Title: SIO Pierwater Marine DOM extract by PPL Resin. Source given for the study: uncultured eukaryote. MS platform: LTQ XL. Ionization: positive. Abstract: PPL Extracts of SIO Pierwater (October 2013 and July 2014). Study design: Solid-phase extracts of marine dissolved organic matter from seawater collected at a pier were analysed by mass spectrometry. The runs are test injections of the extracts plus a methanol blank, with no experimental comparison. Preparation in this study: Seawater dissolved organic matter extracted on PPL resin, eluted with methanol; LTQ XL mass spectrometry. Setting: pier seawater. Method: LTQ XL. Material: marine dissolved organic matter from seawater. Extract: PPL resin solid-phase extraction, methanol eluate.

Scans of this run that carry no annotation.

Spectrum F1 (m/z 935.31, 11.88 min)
807.603; I=16
846.879; I=9
858.567; I=9
860.648; I=9
861.377; I=17
872.615; I=19
873.591; I=16
874.601; I=27
875.703; I=11
890.461; I=36
891.496; I=24
898.702; I=15
902.511; I=100
903.521; I=78
904.533; I=10
905.623; I=12
916.542; I=64
917.583; I=69

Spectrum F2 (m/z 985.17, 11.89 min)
856.743; I=22
857.740; I=10
909.683; I=9
910.655; I=13
911.531; I=11
920.683; I=10
922.735; I=9
923.623; I=13
924.616; I=17
925.605; I=13
940.583; I=28
941.624; I=26
948.600; I=23
949.431; I=12
952.516; I=100
953.599; I=80
966.630; I=65
967.670; I=44

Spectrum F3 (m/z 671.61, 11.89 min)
543.469; I=13
567.406; I=6
595.469; I=9
597.407; I=13
598.393; I=5
607.347; I=6
609.430; I=14
611.447; I=19
612.442; I=7
627.460; I=32
628.474; I=8
633.478; I=5
635.337; I=18
639.383; I=100
640.387; I=25
641.441; I=5
653.367; I=61
654.424; I=18

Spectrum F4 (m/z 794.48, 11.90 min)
666.584; I=15
704.387; I=10
720.262; I=13
732.565; I=11
733.559; I=9
734.456; I=19
735.492; I=8
736.516; I=8
750.482; I=20
751.484; I=11
758.645; I=15
761.662; I=25
762.451; I=100
763.535; I=33
766.478; I=10
775.713; I=26
776.539; I=69
777.484; I=16

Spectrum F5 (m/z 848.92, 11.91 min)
720.496; I=13
721.487; I=11
773.545; I=11
774.503; I=9
775.497; I=13
786.533; I=12
787.573; I=14
788.488; I=11
789.348; I=18
798.529; I=9
804.516; I=27
805.513; I=24
811.687; I=9
813.558; I=12
816.489; I=100
817.499; I=78
830.468; I=75
831.603; I=47

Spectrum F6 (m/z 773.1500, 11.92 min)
644.525; I=8
645.509; I=15
697.585; I=10
699.587; I=16
710.588; I=11
711.474; I=14
712.412; I=8
713.548; I=21
722.580; I=8
728.534; I=22
729.526; I=33
736.470; I=11
737.415; I=19
740.484; I=83
741.457; I=100
745.464; I=7
754.490; I=58
755.491; I=56

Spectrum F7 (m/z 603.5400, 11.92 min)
475.457; I=9
499.572; I=8
513.474; I=7
515.421; I=10
523.441; I=7
527.372; I=9
529.525; I=15
541.519; I=18
542.742; I=10
543.394; I=22
544.472; I=8
559.450; I=39
567.336; I=14
571.333; I=100
572.362; I=21
575.377; I=8
585.376; I=76
586.471; I=16

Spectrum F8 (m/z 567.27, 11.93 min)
322.324; I=19
407.142; I=8
435.429; I=33
453.548; I=7
463.377; I=8
479.235; I=12
491.357; I=8
493.394; I=28
505.456; I=17
506.757; I=14
507.385; I=41
523.439; I=28
531.436; I=8
534.562; I=22
535.347; I=100
539.427; I=10
548.641; I=94
549.418; I=52

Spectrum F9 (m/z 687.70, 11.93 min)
515.364; I=6
559.430; I=18
599.355; I=8
611.365; I=10
613.421; I=15
614.498; I=6
625.444; I=12
627.440; I=14
628.480; I=9
637.402; I=7
643.388; I=28
644.524; I=11
651.408; I=20
652.521; I=8
655.401; I=100
656.360; I=37
669.433; I=76
670.486; I=22

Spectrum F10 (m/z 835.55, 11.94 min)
431.224; I=15
557.411; I=23
561.284; I=18
687.337; I=37
691.316; I=17
707.480; I=16
759.602; I=7
761.541; I=12
773.370; I=11
775.530; I=17
785.468; I=7
791.503; I=26
799.422; I=20
803.414; I=100
804.516; I=12
805.589; I=7
817.507; I=55
818.575; I=8

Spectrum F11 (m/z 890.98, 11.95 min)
762.559; I=12
763.616; I=15
802.614; I=8
816.553; I=9
817.485; I=15
828.537; I=11
829.561; I=11
830.583; I=10
831.584; I=14
846.556; I=28
847.576; I=27
854.664; I=13
855.637; I=14
858.497; I=100
859.555; I=91
863.568; I=8
872.535; I=69
873.583; I=56

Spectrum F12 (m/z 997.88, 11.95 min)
807.367; I=7
865.557; I=9
869.569; I=20
893.505; I=7
921.735; I=8
923.673; I=10
935.640; I=18
937.611; I=12
938.474; I=12
953.521; I=30
954.748; I=11
961.579; I=26
965.574; I=100
966.582; I=21
967.650; I=11
969.571; I=7
979.569; I=64
980.662; I=23

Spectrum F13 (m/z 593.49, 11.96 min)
461.371; I=6
465.398; I=10
475.237; I=6
489.355; I=7
505.470; I=9
517.417; I=8
519.330; I=19
531.317; I=17
533.294; I=37
543.416; I=6
549.320; I=31
557.463; I=7
561.306; I=100
562.362; I=13
563.469; I=8
565.321; I=5
575.338; I=68
576.427; I=9

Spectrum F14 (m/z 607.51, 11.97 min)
461.341; I=6
503.315; I=7
505.361; I=6
519.232; I=10
531.359; I=12
533.375; I=20
545.382; I=9
546.371; I=5
547.369; I=39
557.332; I=5
561.342; I=6
563.367; I=33
564.337; I=5
571.355; I=10
575.379; I=100
576.429; I=13
589.370; I=72
590.382; I=10

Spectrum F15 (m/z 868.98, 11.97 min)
740.463; I=15
741.556; I=13
781.501; I=9
795.424; I=14
806.621; I=10
807.589; I=11
808.450; I=13
809.528; I=12
824.592; I=22
825.534; I=23
832.558; I=18
833.534; I=13
836.466; I=100
837.526; I=73
838.671; I=9
839.670; I=7
850.458; I=69
851.545; I=52

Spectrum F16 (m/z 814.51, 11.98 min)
588.579; I=9
602.585; I=8
686.482; I=9
701.733; I=16
724.348; I=8
740.560; I=9
741.416; I=11
752.441; I=10
754.474; I=30
764.497; I=10
770.481; I=36
771.530; I=16
778.504; I=15
779.492; I=8
782.467; I=89
783.483; I=16
796.589; I=100
797.622; I=19

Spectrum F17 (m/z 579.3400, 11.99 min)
451.446; I=7
477.351; I=5
491.315; I=6
503.485; I=7
505.428; I=15
515.283; I=5
517.358; I=12
519.348; I=20
529.313; I=6
533.347; I=5
535.429; I=28
543.121; I=9
547.310; I=100
549.353; I=5
551.346; I=5
560.724; I=7
561.342; I=49
562.369; I=9

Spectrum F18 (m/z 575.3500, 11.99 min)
301.206; I=7
427.302; I=17
431.347; I=11
447.385; I=9
471.404; I=11
487.232; I=13
499.405; I=9
501.495; I=21
513.339; I=21
515.362; I=37
525.334; I=14
531.360; I=45
539.286; I=11
543.253; I=100
545.462; I=8
547.332; I=15
557.299; I=75
558.407; I=10

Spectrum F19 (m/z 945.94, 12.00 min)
671.510; I=6
817.654; I=21
845.516; I=6
857.664; I=8
871.654; I=14
883.600; I=20
885.664; I=19
886.640; I=7
895.415; I=6
901.548; I=27
902.594; I=9
909.561; I=25
913.509; I=100
914.532; I=33
915.664; I=11
917.650; I=7
927.569; I=75
928.676; I=20

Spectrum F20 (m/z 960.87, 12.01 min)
828.616; I=13
832.559; I=15
886.538; I=12
887.630; I=11
898.526; I=20
900.608; I=18
901.543; I=13
902.838; I=9
915.820; I=9
916.668; I=26
917.629; I=14
922.986; I=10
924.650; I=20
928.567; I=100
929.537; I=42
930.688; I=9
942.556; I=74
943.495; I=33

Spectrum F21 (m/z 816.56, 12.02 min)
688.544; I=9
702.534; I=7
712.421; I=7
736.373; I=10
740.548; I=10
741.472; I=7
742.448; I=15
754.496; I=12
756.402; I=27
757.547; I=7
772.471; I=22
773.505; I=9
780.445; I=13
784.414; I=100
785.461; I=21
786.462; I=9
798.386; I=62
799.488; I=25

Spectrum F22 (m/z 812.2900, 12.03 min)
679.592; I=8
684.425; I=11
723.414; I=8
737.483; I=14
738.481; I=12
747.544; I=8
749.580; I=11
751.494; I=16
752.521; I=13
767.588; I=27
768.535; I=21
775.506; I=9
776.585; I=11
779.493; I=100
780.484; I=74
781.523; I=11
793.517; I=61
794.491; I=54

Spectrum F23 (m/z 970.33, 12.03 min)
841.618; I=18
842.637; I=7
881.686; I=7
893.597; I=7
895.569; I=8
896.617; I=8
907.591; I=9
909.600; I=14
910.549; I=7
919.468; I=8
925.502; I=21
926.622; I=14
933.535; I=20
934.583; I=9
937.554; I=100
938.523; I=49
951.543; I=64
952.521; I=31

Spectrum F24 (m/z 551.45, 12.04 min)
407.358; I=4
419.310; I=4
447.301; I=10
449.369; I=5
461.319; I=5
463.413; I=8
475.358; I=7
477.333; I=23
489.311; I=12
491.308; I=26
505.258; I=6
507.339; I=24
515.262; I=7
519.308; I=100
521.288; I=7
533.311; I=53
534.417; I=6
551.450; I=5

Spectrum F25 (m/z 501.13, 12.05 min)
413.322; I=8
425.302; I=11
426.374; I=10
427.378; I=15
439.292; I=10
440.165; I=9
441.356; I=18
451.353; I=9
455.426; I=8
456.325; I=11
457.409; I=42
464.480; I=7
465.276; I=17
468.261; I=37
469.287; I=100
473.280; I=12
482.283; I=27
483.278; I=78

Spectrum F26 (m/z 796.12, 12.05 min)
633.395; I=12
667.445; I=14
705.490; I=7
707.442; I=6
721.569; I=14
733.505; I=12
734.471; I=7
735.525; I=15
736.579; I=9
745.426; I=7
751.472; I=29
752.443; I=13
759.513; I=17
760.524; I=9
763.415; I=100
764.395; I=54
777.475; I=64
778.455; I=42

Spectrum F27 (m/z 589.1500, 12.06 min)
362.308; I=35
457.431; I=17
474.767; I=12
475.464; I=32
476.551; I=12
515.324; I=21
527.360; I=17
528.378; I=18
529.365; I=28
531.213; I=11
544.448; I=28
545.355; I=36
552.325; I=10
553.225; I=15
556.396; I=75
557.328; I=94
570.459; I=100
571.392; I=86

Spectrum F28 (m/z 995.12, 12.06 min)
849.544; I=10
866.664; I=20
867.575; I=23
907.595; I=8
921.561; I=9
930.664; I=9
932.702; I=9
933.679; I=10
935.582; I=17
944.532; I=9
950.619; I=18
951.617; I=19
958.586; I=15
959.598; I=15
962.538; I=100
963.574; I=64
976.522; I=67
977.619; I=49

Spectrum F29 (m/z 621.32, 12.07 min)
447.428; I=6
493.010; I=5
517.396; I=7
533.402; I=10
545.352; I=10
547.449; I=18
559.379; I=14
561.395; I=21
576.367; I=6
577.401; I=30
585.452; I=8
588.621; I=33
589.408; I=100
590.508; I=6
591.425; I=6
593.531; I=7
602.498; I=20
603.405; I=59

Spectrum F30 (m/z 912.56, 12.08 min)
784.431; I=16
825.568; I=12
850.632; I=12
852.591; I=20
866.742; I=11
867.901; I=15
868.613; I=38
869.654; I=14
874.709; I=11
876.638; I=29
879.811; I=62
880.555; I=100
881.598; I=29
882.765; I=11
884.555; I=10
893.880; I=47
894.581; I=91
895.634; I=24

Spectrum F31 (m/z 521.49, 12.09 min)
389.210; I=5
417.294; I=6
419.312; I=5
431.206; I=5
433.410; I=9
445.340; I=7
447.313; I=16
459.388; I=15
461.325; I=27
462.327; I=6
475.383; I=5
477.289; I=35
485.243; I=7
489.307; I=100
490.292; I=12
491.383; I=5
503.331; I=71
504.383; I=9

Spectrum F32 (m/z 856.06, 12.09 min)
727.453; I=19
767.537; I=7
779.456; I=10
781.532; I=13
782.582; I=8
791.475; I=8
793.372; I=12
794.684; I=8
795.498; I=15
805.421; I=10
811.438; I=30
812.496; I=11
819.511; I=20
823.454; I=100
824.518; I=42
825.631; I=7
837.538; I=71
838.568; I=29

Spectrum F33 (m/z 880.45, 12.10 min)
635.662; I=9
804.619; I=11
805.622; I=14
806.596; I=17
816.105; I=9
818.528; I=10
819.738; I=12
820.506; I=23
835.829; I=10
836.569; I=28
843.767; I=10
844.608; I=11
847.754; I=62
848.594; I=100
849.722; I=19
852.643; I=10
861.514; I=26
862.541; I=84

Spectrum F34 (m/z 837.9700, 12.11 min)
689.417; I=7
709.503; I=12
749.544; I=8
761.590; I=9
763.517; I=12
764.538; I=8
775.533; I=11
777.540; I=23
778.481; I=11
787.415; I=8
793.508; I=27
794.605; I=7
801.511; I=18
805.468; I=100
806.463; I=29
807.540; I=10
819.490; I=72
820.554; I=28

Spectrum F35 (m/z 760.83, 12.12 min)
632.483; I=11
658.441; I=8
672.482; I=8
673.544; I=9
686.505; I=11
687.519; I=12
698.548; I=14
699.504; I=10
700.475; I=20
701.556; I=17
716.480; I=23
717.488; I=25
724.470; I=23
725.487; I=12
728.406; I=100
729.446; I=68
742.426; I=60
743.440; I=43

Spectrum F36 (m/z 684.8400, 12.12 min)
557.427; I=10
610.502; I=15
611.439; I=18
620.355; I=10
622.396; I=11
623.450; I=15
624.418; I=17
625.438; I=30
634.438; I=10
639.493; I=9
640.446; I=25
641.491; I=29
648.446; I=15
649.485; I=16
652.377; I=100
653.407; I=97
666.417; I=67
667.418; I=67

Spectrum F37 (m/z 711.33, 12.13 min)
583.459; I=9
598.639; I=33
623.443; I=8
635.446; I=9
637.430; I=14
648.542; I=7
649.493; I=11
650.439; I=9
651.415; I=21
666.589; I=12
667.451; I=25
674.663; I=13
675.583; I=16
678.339; I=51
679.419; I=100
692.457; I=42
693.467; I=71
694.500; I=7

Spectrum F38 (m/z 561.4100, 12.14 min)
429.280; I=6
433.360; I=11
457.362; I=8
473.424; I=10
485.372; I=9
487.422; I=12
499.333; I=17
501.325; I=25
511.373; I=7
517.341; I=34
525.446; I=9
529.274; I=100
530.331; I=9
531.369; I=6
533.270; I=7
543.258; I=71
544.353; I=8
561.410; I=6

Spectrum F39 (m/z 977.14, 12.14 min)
848.059; I=9
848.806; I=12
849.602; I=10
900.626; I=9
902.593; I=12
914.661; I=15
915.656; I=12
916.507; I=12
917.559; I=15
932.631; I=24
933.662; I=24
940.581; I=20
944.579; I=100
945.630; I=72
946.615; I=8
947.612; I=9
958.661; I=61
959.588; I=62

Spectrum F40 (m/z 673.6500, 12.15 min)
545.456; I=14
546.440; I=5
585.592; I=21
597.465; I=8
599.445; I=14
609.421; I=6
611.472; I=13
612.469; I=8
613.419; I=17
614.354; I=6
623.266; I=5
629.459; I=36
630.438; I=12
637.431; I=14
641.381; I=100
642.380; I=26
655.432; I=69
656.422; I=22

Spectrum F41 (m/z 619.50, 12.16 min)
487.383; I=8
491.441; I=9
531.430; I=9
543.408; I=7
545.289; I=15
557.454; I=9
558.707; I=5
559.346; I=25
560.322; I=6
575.380; I=36
576.461; I=8
583.338; I=5
587.391; I=100
588.521; I=13
589.485; I=7
591.370; I=6
601.383; I=62
602.468; I=10

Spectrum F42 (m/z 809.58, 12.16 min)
681.396; I=16
696.724; I=9
721.481; I=8
733.440; I=6
735.586; I=13
747.393; I=14
749.492; I=21
750.421; I=6
759.562; I=7
765.451; I=33
766.453; I=6
771.539; I=5
773.449; I=18
777.478; I=100
778.501; I=17
779.529; I=6
791.540; I=75
792.572; I=15

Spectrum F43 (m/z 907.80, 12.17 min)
761.483; I=7
779.618; I=17
819.563; I=7
831.399; I=7
833.515; I=13
834.532; I=6
845.411; I=12
847.537; I=14
857.490; I=7
863.510; I=36
864.504; I=8
871.457; I=18
875.521; I=100
876.462; I=23
877.633; I=7
889.545; I=60
890.466; I=22
907.788; I=8

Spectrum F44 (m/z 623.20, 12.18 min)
433.285; I=8
495.453; I=11
505.436; I=10
535.398; I=12
547.453; I=13
548.465; I=12
549.507; I=27
559.353; I=11
561.430; I=23
562.510; I=12
563.429; I=36
579.501; I=37
587.455; I=10
590.367; I=49
591.333; I=100
593.519; I=14
604.492; I=46
605.435; I=66

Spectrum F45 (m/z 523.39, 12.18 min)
377.309; I=6
395.285; I=6
419.325; I=8
421.417; I=6
433.306; I=5
434.434; I=16
435.376; I=15
447.401; I=8
449.242; I=28
459.167; I=7
461.221; I=13
463.288; I=36
473.383; I=5
479.402; I=32
487.456; I=10
490.492; I=13
491.325; I=100
505.465; I=53

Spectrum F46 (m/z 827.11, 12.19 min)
698.536; I=12
699.568; I=17
739.473; I=10
752.384; I=9
753.456; I=18
764.509; I=12
765.432; I=12
766.545; I=15
767.509; I=20
776.653; I=9
782.506; I=21
783.492; I=22
790.595; I=16
791.579; I=13
794.526; I=86
795.509; I=100
808.550; I=63
809.513; I=65

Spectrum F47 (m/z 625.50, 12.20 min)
495.346; I=7
497.350; I=7
505.358; I=7
521.472; I=6
551.357; I=24
563.408; I=15
565.319; I=30
566.451; I=7
575.420; I=8
579.416; I=8
581.433; I=20
582.437; I=7
593.365; I=100
594.416; I=23
595.490; I=6
597.386; I=7
607.406; I=70
608.473; I=27

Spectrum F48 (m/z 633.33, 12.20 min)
504.908; I=5
505.576; I=7
545.368; I=8
557.433; I=9
559.433; I=12
571.418; I=12
573.396; I=20
574.466; I=5
583.436; I=8
588.438; I=5
589.531; I=32
597.469; I=12
600.436; I=15
601.360; I=100
602.412; I=8
614.662; I=12
615.418; I=62
616.454; I=8

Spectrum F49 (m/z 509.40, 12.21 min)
405.269; I=6
407.302; I=7
419.351; I=5
421.361; I=7
433.364; I=7
435.264; I=21
445.309; I=4
447.360; I=14
449.344; I=31
459.194; I=5
463.425; I=7
465.275; I=29
473.262; I=9
477.254; I=100
479.418; I=5
481.407; I=5
491.282; I=56
492.381; I=5

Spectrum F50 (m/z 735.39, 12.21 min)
603.463; I=7
607.449; I=10
631.498; I=8
645.568; I=6
647.388; I=11
661.459; I=18
673.506; I=16
674.743; I=7
675.481; I=22
676.609; I=7
690.549; I=6
691.472; I=34
699.500; I=12
702.483; I=32
703.420; I=100
704.423; I=6
716.746; I=30
717.490; I=54

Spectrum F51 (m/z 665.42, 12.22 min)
537.492; I=9
577.456; I=6
589.380; I=6
591.425; I=15
603.409; I=15
604.686; I=7
605.450; I=18
615.415; I=8
620.521; I=7
621.419; I=28
629.440; I=11
632.425; I=27
633.390; I=100
634.383; I=9
635.425; I=6
646.565; I=24
647.436; I=55
648.491; I=10

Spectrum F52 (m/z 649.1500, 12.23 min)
521.536; I=9
545.463; I=5
561.381; I=6
573.404; I=8
575.485; I=14
586.439; I=6
587.412; I=12
588.328; I=9
589.359; I=23
599.489; I=7
603.414; I=6
604.548; I=11
605.456; I=33
613.514; I=11
616.347; I=39
617.399; I=100
630.546; I=34
631.450; I=63

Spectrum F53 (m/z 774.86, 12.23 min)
646.515; I=10
647.549; I=9
699.409; I=10
700.475; I=11
701.478; I=15
712.488; I=11
713.497; I=10
714.471; I=18
715.523; I=20
730.552; I=36
731.557; I=23
738.576; I=13
739.514; I=13
742.433; I=100
743.435; I=74
744.559; I=9
756.552; I=62
757.507; I=50

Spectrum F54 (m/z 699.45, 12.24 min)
509.353; I=5
571.404; I=12
611.413; I=8
625.461; I=16
635.476; I=7
637.585; I=9
639.448; I=16
649.431; I=6
654.587; I=9
655.458; I=30
663.424; I=15
666.600; I=27
667.457; I=100
668.428; I=9
669.489; I=5
680.693; I=22
681.445; I=61
682.499; I=10

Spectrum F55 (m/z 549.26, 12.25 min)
405.244; I=7
431.360; I=7
445.220; I=10
461.440; I=13
474.525; I=7
475.428; I=27
487.327; I=19
489.338; I=42
499.332; I=8
502.767; I=8
505.295; I=41
513.417; I=9
517.324; I=100
518.327; I=8
521.353; I=7
530.419; I=12
531.322; I=82
532.317; I=9

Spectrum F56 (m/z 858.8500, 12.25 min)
730.570; I=15
731.428; I=15
784.545; I=11
785.552; I=16
794.547; I=8
796.484; I=10
797.514; I=11
798.516; I=21
799.437; I=24
814.565; I=31
815.514; I=23
822.511; I=13
825.872; I=11
826.549; I=100
827.479; I=57
830.854; I=9
840.398; I=75
841.588; I=49

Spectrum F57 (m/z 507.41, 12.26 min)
361.322; I=5
375.334; I=5
379.328; I=7
403.227; I=9
405.333; I=6
419.261; I=9
431.324; I=8
433.260; I=20
445.434; I=11
447.333; I=33
457.370; I=5
461.273; I=7
463.308; I=33
471.339; I=6
475.270; I=100
476.376; I=6
489.346; I=62
490.486; I=6

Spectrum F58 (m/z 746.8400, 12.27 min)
619.539; I=10
670.401; I=8
671.348; I=9
672.423; I=14
673.437; I=11
684.527; I=10
685.502; I=11
686.443; I=25
687.487; I=21
702.420; I=32
703.507; I=30
710.518; I=12
711.500; I=12
714.471; I=100
715.447; I=70
717.514; I=9
728.486; I=71
729.468; I=45

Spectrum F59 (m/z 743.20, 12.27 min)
614.455; I=8
615.518; I=17
625.515; I=8
655.437; I=7
668.605; I=11
669.552; I=12
681.530; I=14
682.499; I=12
683.454; I=24
692.482; I=8
698.614; I=27
699.483; I=23
706.457; I=10
707.452; I=16
710.476; I=80
711.447; I=100
724.480; I=61
725.439; I=64

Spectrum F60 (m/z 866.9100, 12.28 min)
738.504; I=9
739.530; I=15
791.488; I=9
792.504; I=14
793.531; I=17
805.509; I=10
806.427; I=22
807.472; I=15
822.465; I=28
823.490; I=19
830.544; I=17
831.633; I=11
834.474; I=100
835.546; I=59
836.577; I=10
837.646; I=9
848.473; I=69
849.460; I=41

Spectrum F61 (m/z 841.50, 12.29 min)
709.159; I=10
713.575; I=9
753.465; I=7
765.328; I=7
767.475; I=19
777.321; I=7
779.471; I=9
781.497; I=24
791.518; I=12
797.460; I=31
805.365; I=18
809.446; I=100
810.422; I=8
811.506; I=8
813.481; I=10
822.812; I=13
823.526; I=69
824.813; I=10

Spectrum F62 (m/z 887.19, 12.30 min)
758.553; I=11
759.534; I=15
799.618; I=11
812.642; I=9
813.600; I=17
825.495; I=15
826.517; I=13
827.567; I=23
837.581; I=10
842.571; I=25
843.527; I=28
850.301; I=16
851.443; I=13
854.516; I=100
855.531; I=80
856.623; I=9
868.517; I=66
869.541; I=65

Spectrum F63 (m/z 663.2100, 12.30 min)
534.573; I=6
535.428; I=9
575.383; I=8
587.416; I=7
588.440; I=8
589.397; I=13
600.563; I=9
601.426; I=15
602.516; I=12
603.435; I=15
618.566; I=17
619.418; I=28
626.427; I=7
627.426; I=13
630.400; I=60
631.418; I=100
644.447; I=46
645.422; I=65

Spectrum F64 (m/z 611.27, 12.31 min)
521.251; I=9
536.531; I=8
537.370; I=22
549.440; I=10
550.388; I=9
551.355; I=27
561.314; I=11
565.554; I=7
566.431; I=7
567.362; I=17
574.300; I=8
575.421; I=12
578.359; I=34
579.331; I=100
581.366; I=8
592.474; I=34
593.369; I=54
594.346; I=6

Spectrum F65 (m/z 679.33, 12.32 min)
548.545; I=10
551.451; I=9
591.477; I=6
603.465; I=7
604.638; I=7
605.454; I=12
617.481; I=12
618.519; I=9
619.382; I=15
629.489; I=6
634.438; I=10
635.462; I=28
642.681; I=6
643.492; I=12
646.409; I=47
647.402; I=100
660.461; I=26
661.471; I=79

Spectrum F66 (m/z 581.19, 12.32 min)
463.327; I=8
492.445; I=8
505.325; I=15
506.397; I=13
507.348; I=37
518.429; I=11
519.500; I=13
520.397; I=17
521.409; I=36
535.349; I=10
536.347; I=13
537.294; I=32
545.357; I=8
548.446; I=75
549.429; I=100
551.387; I=9
562.389; I=56
563.303; I=68

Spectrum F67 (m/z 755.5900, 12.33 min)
525.110; I=7
623.507; I=7
627.624; I=11
675.398; I=7
681.408; I=22
682.486; I=7
691.532; I=9
693.466; I=11
694.625; I=11
695.444; I=20
697.524; I=7
705.388; I=8
711.458; I=35
719.536; I=19
723.416; I=100
724.446; I=20
737.380; I=84
738.503; I=26

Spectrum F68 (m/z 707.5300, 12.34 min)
579.422; I=12
603.394; I=5
619.458; I=6
631.525; I=8
633.397; I=11
643.468; I=6
645.492; I=10
647.420; I=17
648.476; I=5
657.445; I=8
663.472; I=30
671.386; I=12
675.363; I=100
676.384; I=13
677.468; I=6
688.714; I=8
689.469; I=54
690.561; I=10

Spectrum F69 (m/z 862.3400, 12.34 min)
729.419; I=11
733.648; I=10
734.492; I=14
773.337; I=9
785.626; I=14
787.401; I=19
788.500; I=12
799.567; I=16
800.639; I=9
802.429; I=17
817.515; I=31
818.533; I=17
825.600; I=12
829.542; I=100
830.501; I=58
831.538; I=10
843.518; I=59
844.478; I=49

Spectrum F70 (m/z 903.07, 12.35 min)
743.472; I=8
774.526; I=12
775.561; I=8
814.598; I=8
828.570; I=13
829.590; I=13
840.490; I=12
841.588; I=16
842.533; I=21
843.557; I=22
858.446; I=30
859.527; I=26
866.391; I=23
870.475; I=100
871.558; I=73
872.623; I=8
884.589; I=74
885.505; I=51

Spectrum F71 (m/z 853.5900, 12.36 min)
707.491; I=7
725.514; I=18
749.613; I=6
751.483; I=8
763.460; I=6
765.456; I=8
777.526; I=9
779.440; I=16
791.447; I=16
793.475; I=17
794.508; I=7
809.580; I=35
817.431; I=20
821.552; I=100
822.551; I=10
823.637; I=7
835.522; I=80
836.548; I=9

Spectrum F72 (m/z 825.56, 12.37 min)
697.432; I=12
711.678; I=22
721.427; I=6
737.513; I=5
749.483; I=8
751.520; I=21
761.462; I=7
763.470; I=11
764.891; I=9
765.617; I=19
775.583; I=8
781.478; I=27
789.616; I=16
793.443; I=100
794.518; I=10
795.571; I=7
807.454; I=74
808.419; I=7

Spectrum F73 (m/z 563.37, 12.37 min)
417.346; I=6
431.378; I=5
435.319; I=8
475.285; I=12
487.367; I=9
489.447; I=17
501.307; I=20
503.349; I=22
513.268; I=5
517.345; I=6
519.341; I=37
527.238; I=6
531.313; I=100
532.403; I=6
533.436; I=5
535.463; I=7
545.244; I=68
546.236; I=7

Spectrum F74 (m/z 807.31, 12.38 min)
661.380; I=7
675.439; I=8
679.556; I=13
731.401; I=10
732.436; I=9
733.502; I=13
745.475; I=12
746.439; I=10
747.513; I=24
762.507; I=14
763.499; I=25
770.554; I=13
771.491; I=11
774.517; I=60
775.520; I=100
777.499; I=9
788.551; I=47
789.511; I=55
